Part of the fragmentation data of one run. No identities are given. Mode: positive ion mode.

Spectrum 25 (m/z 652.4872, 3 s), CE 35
496.3572(46);385.2530(47);207.1396(38);198.0435(39);177.1121(41);164.9210(48);133.0859(63);119.8382(41);89.0596(100)

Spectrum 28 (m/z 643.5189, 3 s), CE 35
468.4246(31);316.3069(29);287.0683(29);239.2768(32);221.0080(30);133.0858(76);89.0596(100)

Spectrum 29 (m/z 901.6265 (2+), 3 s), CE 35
1501.5103(13);1162.6150(13);903.1291(17);624.1525(12);562.0975(14);516.2048(13);386.3719(12);331.5421(12);300.7827(12);262.0712(11);234.3316(10);173.4624(100);172.5895(10);171.8553(10)

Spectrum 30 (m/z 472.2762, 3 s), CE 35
272.7322(90);250.0946(96);170.9618(75);106.1420(100);103.0392(83);79.9389(81);67.9557(93)

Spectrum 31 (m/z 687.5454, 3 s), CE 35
687.5472(100);655.1686(38);589.8638(34);466.2870(28);254.1101(37);247.8304(32);133.0857(52);103.0390(36);89.0595(98)

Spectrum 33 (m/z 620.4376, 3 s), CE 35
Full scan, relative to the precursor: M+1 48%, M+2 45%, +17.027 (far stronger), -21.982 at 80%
620.4427(100);603.4106(48);348.4193(19);316.0680(21);298.3391(21);277.2162(31);238.8792(18);233.1897(39);164.9205(19);133.0858(31);132.8584(16);126.1514(17);99.9013(17);89.0596(36)

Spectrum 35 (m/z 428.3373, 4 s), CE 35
400.9564(42);391.1155(45);375.8617(44);323.8463(43);278.2977(47);254.9680(46);249.8455(47);164.9204(100);71.0280(44);69.0055(42);67.0020(39)

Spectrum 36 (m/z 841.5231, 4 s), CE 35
353.0709(95);247.1100(98);228.9506(98);219.1079(82);212.9973(87);197.8524(100);181.1176(89);181.0406(82);162.8524(88);144.8694(92);137.0144(77);135.9599(72);120.0874(78)

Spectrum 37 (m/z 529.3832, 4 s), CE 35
201.2509(38);146.9392(39);133.0860(48);116.0683(34);89.0596(100)

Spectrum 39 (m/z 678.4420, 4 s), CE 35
536.7439(100);349.9356(92);316.9025(90);136.9469(83)

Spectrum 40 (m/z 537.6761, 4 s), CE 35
394.2243(40);355.3145(35);239.0602(36);196.8088(35);185.8049(33);177.1122(35);133.0860(52);128.0403(30);89.0595(100)

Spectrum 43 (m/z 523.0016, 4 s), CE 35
502.4083(51);288.7320(46);258.2757(48);140.9233(47);133.0859(100);89.0597(81);87.0443(47)

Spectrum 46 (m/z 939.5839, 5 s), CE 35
851.4767(91);734.5016(100);399.7777(73);399.3791(79);157.9933(73);155.9563(66);119.0729(46);119.0241(51);118.1470(48);109.8430(47);100.1355(49);99.8993(41)

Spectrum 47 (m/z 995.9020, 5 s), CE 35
913.9312(94);882.2202(97);673.8448(80);602.6830(79);529.3120(100);494.5056(85);442.0053(81);316.7170(78);237.9406(72);220.1156(75);187.0561(68);163.1187(73);121.1292(55)

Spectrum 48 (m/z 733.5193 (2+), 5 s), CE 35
1350.7151(13);1220.2571(12);943.5596(10);815.9887(11);692.7310(12);639.7272(13);607.4601(10);525.3596(12);515.9462(10);405.1090(10);357.8763(12);328.7212(10);266.5211(11);264.2724(10);216.1369(9);173.4592(100)

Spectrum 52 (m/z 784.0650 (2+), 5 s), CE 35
787.1745(9);535.2960(8);473.8539(8);443.1479(8);383.5089(7);199.5694(6);199.2678(7);181.9595(6);173.4619(100);141.5312(5);140.7439(6)

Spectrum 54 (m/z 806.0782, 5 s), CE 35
682.2236(60);582.4731(69);340.3448(73);314.0219(62);243.1648(66);216.7995(58);133.0858(100);127.8706(42);125.0852(46);115.8638(44);89.0594(49);87.9552(34)

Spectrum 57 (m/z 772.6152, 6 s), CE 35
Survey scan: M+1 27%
411.0155(45);197.0128(52);176.9631(42);144.0892(34);133.0860(78);117.1437(29);106.0462(32);89.0596(100)

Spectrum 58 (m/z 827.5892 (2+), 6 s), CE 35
1508.7197(8);1273.5049(9);733.3842(7);500.3841(8);468.0514(8);244.4846(6);220.8792(7);220.3018(6);219.1441(6);173.4598(100);170.8194(6);168.4858(5);153.5554(6);153.2099(5);139.3325(5)

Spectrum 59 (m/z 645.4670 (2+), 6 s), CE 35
1257.6675(26);865.7643(21);762.8391(22);666.0396(24);664.9584(21);647.4583(94);599.2013(24);315.5569(22);220.1110(20);207.2204(21);204.7865(17);173.4657(93);173.4561(100);133.0857(28);121.5314(14);120.4741(17);117.9021(12);117.0513(14);115.4109(14)

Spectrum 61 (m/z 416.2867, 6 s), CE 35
325.2243(80);227.0277(79);171.8264(97);164.9202(89);136.1731(91);104.0731(83);96.8701(100);91.1042(94);89.0596(81)

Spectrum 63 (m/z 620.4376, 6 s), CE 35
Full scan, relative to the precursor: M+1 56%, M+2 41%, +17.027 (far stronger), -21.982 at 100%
620.4413(100);603.4094(48);550.5703(15);452.5459(14);447.1671(16);321.2431(17);298.8234(15);289.3087(18);277.2167(50);233.1897(27);191.8705(14);133.0858(51);121.0646(26);99.0839(15);89.0596(51)

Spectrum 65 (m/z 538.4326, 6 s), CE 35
531.3173(36);471.3147(40);444.2868(36);374.0219(41);357.8377(33);283.2642(39);270.0817(35);257.1436(35);255.2722(33);230.9073(36);177.1120(63);156.1980(35);149.1782(34);133.0860(94);130.9602(40);130.9234(33);89.1005(36);89.0597(100);83.9180(35)

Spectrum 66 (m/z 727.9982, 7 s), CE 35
504.1309(58);493.0784(57);490.8822(57);245.8877(47);211.1187(59);195.2229(58);131.0901(57);89.0601(100)

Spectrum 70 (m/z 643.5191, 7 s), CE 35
643.5256(65);514.8511(35);324.2703(32);323.0089(31);279.2208(29);217.0557(31);177.1118(40);133.0864(70);105.0287(31);89.0596(100)

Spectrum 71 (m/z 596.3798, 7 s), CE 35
539.6581(33);511.5335(41);383.6877(33);352.2792(35);160.8537(35);89.0596(100)

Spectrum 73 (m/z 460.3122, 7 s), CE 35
185.3231(16);173.4666(37);173.4573(100);147.3737(33);147.3636(51);147.3530(56);147.3433(27);147.3343(19);147.3250(19);127.5131(16);121.9039(18);106.5191(18);103.7087(18);97.2152(19);88.2025(18);81.4707(19);77.1624(18);71.9339(16)

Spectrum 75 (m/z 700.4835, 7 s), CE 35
428.3029(21);241.2173(27);133.0866(81);112.0748(19);89.0603(100);87.0445(22)

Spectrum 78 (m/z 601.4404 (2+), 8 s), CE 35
838.3307(9);786.4998(10);482.5670(10);316.0941(10);234.3197(10);222.0071(8);192.1174(8);177.1124(11);175.0461(7);173.4642(100);173.4547(38);164.9202(10);153.0783(7);133.0858(35);130.9030(6);126.3869(6);119.4588(5);111.2066(6)

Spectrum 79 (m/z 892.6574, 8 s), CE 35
606.6963(94);417.2538(85);368.3047(100);367.1625(88);365.2279(89);277.0993(95);264.2102(85);210.0775(85);207.0118(79);154.8681(81);146.8483(75);136.0681(60);126.8830(67);124.0037(57);122.1109(55);107.1014(51);104.1164(46);102.9638(51)

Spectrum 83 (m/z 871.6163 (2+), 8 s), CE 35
1083.8602(22);1065.2537(21);987.0164(21);571.3941(25);547.3871(22);529.1017(22);493.5598(25);398.0676(21);375.1929(20);328.6546(23);206.7049(18);204.9312(18);173.4650(100);173.4555(80);162.7195(17);151.7244(17)

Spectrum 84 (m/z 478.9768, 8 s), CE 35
474.1020(45);224.0004(44);89.0596(100);85.8731(42)

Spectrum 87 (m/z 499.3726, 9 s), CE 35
374.4016(43);362.8663(74);340.9549(41);294.8788(96);287.7867(49);248.2815(42);213.9885(42);164.9203(74);133.0860(100);89.0595(90)

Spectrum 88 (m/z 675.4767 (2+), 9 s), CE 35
1346.2136(14);1344.4243(16);798.1506(15);716.8423(13);692.3853(15);662.5072(12);620.5950(14);545.1789(13);370.5819(12);234.8482(13);231.3933(14);230.6174(11);226.4191(9);173.4665(53);173.4568(100);165.4530(14);149.3554(10);147.5816(11);136.0699(8);135.3731(10);134.6364(10);133.0860(18)

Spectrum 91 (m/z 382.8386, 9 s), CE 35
319.9586(9);284.8694(15);184.7995(10);181.7897(9);164.9205(100);115.0753(11)

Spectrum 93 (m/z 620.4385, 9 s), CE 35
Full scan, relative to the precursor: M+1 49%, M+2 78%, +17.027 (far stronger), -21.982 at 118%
620.4418(100);603.4102(38);470.3824(16);467.8047(14);431.9233(14);427.2302(14);414.7763(14);396.8954(16);285.0126(15);277.2171(31);208.2632(13);133.0858(42);121.0649(18);105.9851(15);89.0596(48);87.0440(17)

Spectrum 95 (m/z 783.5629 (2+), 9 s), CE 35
1532.9370(14);1522.0586(31);1363.4471(18);1349.4584(12);1307.5391(12);1288.8218(14);1279.7480(13);728.8923(14);620.3382(13);455.9445(11);427.0348(11);253.2910(10);243.3834(11);227.4009(10);204.5246(11);173.4661(62);173.4566(100);154.2665(10);133.5258(8);133.0859(14)

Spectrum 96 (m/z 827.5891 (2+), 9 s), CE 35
806.4348(17);725.2528(16);644.4844(17);394.9645(16);357.5551(15);331.4861(19);267.4295(13);250.8224(14);243.8241(15);212.0440(15);185.6036(13);173.4652(100);173.4557(85);163.3979(16);153.0938(13);143.9713(11)

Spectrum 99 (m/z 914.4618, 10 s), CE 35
776.0963(100);519.4177(79);401.1278(78);337.9638(73);315.9272(87);290.2650(76);268.7069(76);246.2071(75);211.1227(79);202.9492(74);115.0453(48);109.8796(43)

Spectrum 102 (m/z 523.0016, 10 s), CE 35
453.2051(76);313.8132(77);296.2829(62);291.8920(57);266.9232(57);211.7939(62);148.8478(75);139.9611(63);133.0861(82);89.0598(100)

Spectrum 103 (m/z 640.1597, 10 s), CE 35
393.4529(48);351.9763(43);328.2335(50);277.3361(43);255.2806(42);245.8585(45);244.7884(43);193.1952(46);121.8339(45);92.0492(45);89.0598(100)

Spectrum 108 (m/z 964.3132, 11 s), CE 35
837.9260(60);505.8776(61);165.8139(54);157.8987(51);152.9077(43);152.8552(45);133.0859(100);128.0380(43);114.1502(37)

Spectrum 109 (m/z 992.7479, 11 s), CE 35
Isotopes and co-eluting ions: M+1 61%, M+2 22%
875.2346(89);586.3342(93);558.6607(87);460.4890(86);344.6632(100);338.2833(89);311.7510(75);275.2309(87);266.0852(87);123.9852(56);109.8864(53);108.9677(51);107.8860(50)

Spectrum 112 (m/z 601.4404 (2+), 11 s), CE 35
939.4700(13);620.4875(10);233.3235(10);178.1164(10);177.1119(16);173.4590(100);135.0235(8);133.0858(43);133.0615(7);110.8862(7)

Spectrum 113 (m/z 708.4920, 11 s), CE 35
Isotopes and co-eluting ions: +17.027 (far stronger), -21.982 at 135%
708.4993(90);663.4605(100);607.3973(57);607.3486(16);551.3345(50);495.2708(97);439.2085(73);383.1454(48);282.8118(19);141.0814(14);133.0867(31);89.0602(27)

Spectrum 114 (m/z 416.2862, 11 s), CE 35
371.2289(100);359.7236(35);344.0827(40);298.9669(35);156.8874(38);76.8946(33)

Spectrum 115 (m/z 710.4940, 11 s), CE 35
708.0026(41);381.3859(35);333.8756(34);321.2317(35);181.0823(37);177.1138(38);142.9621(38);133.0864(53);98.1240(32);89.0604(100);87.0445(52)

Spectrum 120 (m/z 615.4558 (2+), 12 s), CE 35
855.8408(11);846.7476(10);842.2021(10);734.8464(10);708.6772(12);504.8228(9);486.9023(9);436.4016(9);433.6543(11);426.5545(10);413.7726(9);343.1588(8);307.2777(9);275.7307(10);227.0678(9);178.7924(9);173.4591(100);172.0940(7);156.3298(8);147.1886(8);141.5831(8);133.0861(19)

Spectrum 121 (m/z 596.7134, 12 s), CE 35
376.6884(36);309.7867(39);221.9151(36);133.0856(55);98.0056(34);89.0597(100);87.0438(39)

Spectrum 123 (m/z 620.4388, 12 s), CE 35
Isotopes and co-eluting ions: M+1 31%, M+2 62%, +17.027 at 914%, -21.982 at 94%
620.4421(100);603.4121(37);401.6853(13);398.3042(17);389.7318(14);292.1755(12);277.2165(21);261.9758(12);233.1897(19);182.0463(12);177.1125(17);165.8484(12);134.8695(12);134.0951(13);133.0859(19);89.0596(43);87.0437(13)

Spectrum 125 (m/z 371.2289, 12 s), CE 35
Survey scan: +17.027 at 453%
368.8449(66);365.1911(63);340.0534(69);329.0728(66);254.7911(55);207.9229(51);147.0656(92);129.0546(100);111.0439(74);101.0597(78)

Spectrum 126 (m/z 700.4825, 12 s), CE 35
629.0524(36);533.8176(32);484.2679(40);440.4610(34);439.6895(39);362.3231(32);278.1966(34);199.2276(32);177.1136(62);154.8383(29);133.0868(95);129.0585(29);89.0603(100)

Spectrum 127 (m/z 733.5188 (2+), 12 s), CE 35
1448.8596(28);533.5663(23);396.3799(23);301.4980(22);260.3892(24);242.1326(23);221.1379(23);219.6733(18);217.9861(20);209.8907(19);208.6544(23);186.7493(19);186.0240(18);181.3757(19);173.4573(100);147.3979(18);147.3803(29);147.3699(27);147.3607(77);147.3510(35);147.3402(34);133.0859(27)

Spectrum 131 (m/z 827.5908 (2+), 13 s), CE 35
1351.3007(14);1142.7837(15);982.0474(14);531.0415(12);366.5060(12);357.3544(11);336.6021(12);198.4109(11);173.4587(100)

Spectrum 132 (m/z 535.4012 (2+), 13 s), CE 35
1067.5530(9);856.8755(8);683.9197(9);456.6132(7);408.9687(7);310.4843(7);245.3420(7);240.1268(8);225.3364(8);221.6400(10);221.1382(15);199.1257(8);198.4598(9);197.0422(7);177.1122(12);173.4625(100);168.5377(7);167.4926(7);155.0993(10);149.3697(6);133.0858(42);117.5602(6)

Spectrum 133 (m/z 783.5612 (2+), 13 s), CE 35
1551.0167(27);1522.0563(78);1232.9479(33);1144.9587(29);1017.2582(31);978.5114(28);712.8945(30);510.0648(32);303.2953(28);173.4653(100);173.4561(84);147.4035(25);147.3830(22);147.3743(34);147.3646(69);147.3541(79);147.3442(41);147.3358(31);144.9799(22);133.3606(20);133.0858(33)

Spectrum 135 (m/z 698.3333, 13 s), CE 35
496.3058(100);410.4519(84);399.2243(83);388.6501(99);364.0253(82);257.1682(98);203.8394(81);171.1898(85);155.1003(75)

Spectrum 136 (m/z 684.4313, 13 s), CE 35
521.4948(38);330.3251(41);269.7852(43);218.8136(38);104.9848(37);89.0597(100)

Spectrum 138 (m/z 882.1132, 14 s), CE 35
669.1864(100);610.9652(90);481.0554(92);307.0622(86);232.1704(86);231.0800(94);197.7998(76);185.1107(84);143.0592(67)

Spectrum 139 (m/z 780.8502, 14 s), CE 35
777.8160(100);537.8130(76);433.7411(89);399.9420(91);368.2231(79);366.0175(74);357.1947(76);311.1017(70);216.1870(82);176.0400(67)

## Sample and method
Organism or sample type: Homo sapiens
Instrument: Obitrap ID-X Tribrid
Sample: clinical group: deceased body donor; time: 2-10 days (fresh, pre-placement); method: reversed-phase C18, positive ESI, lipidomics; decomposition stage: Fresh; material: tibial bone
Project: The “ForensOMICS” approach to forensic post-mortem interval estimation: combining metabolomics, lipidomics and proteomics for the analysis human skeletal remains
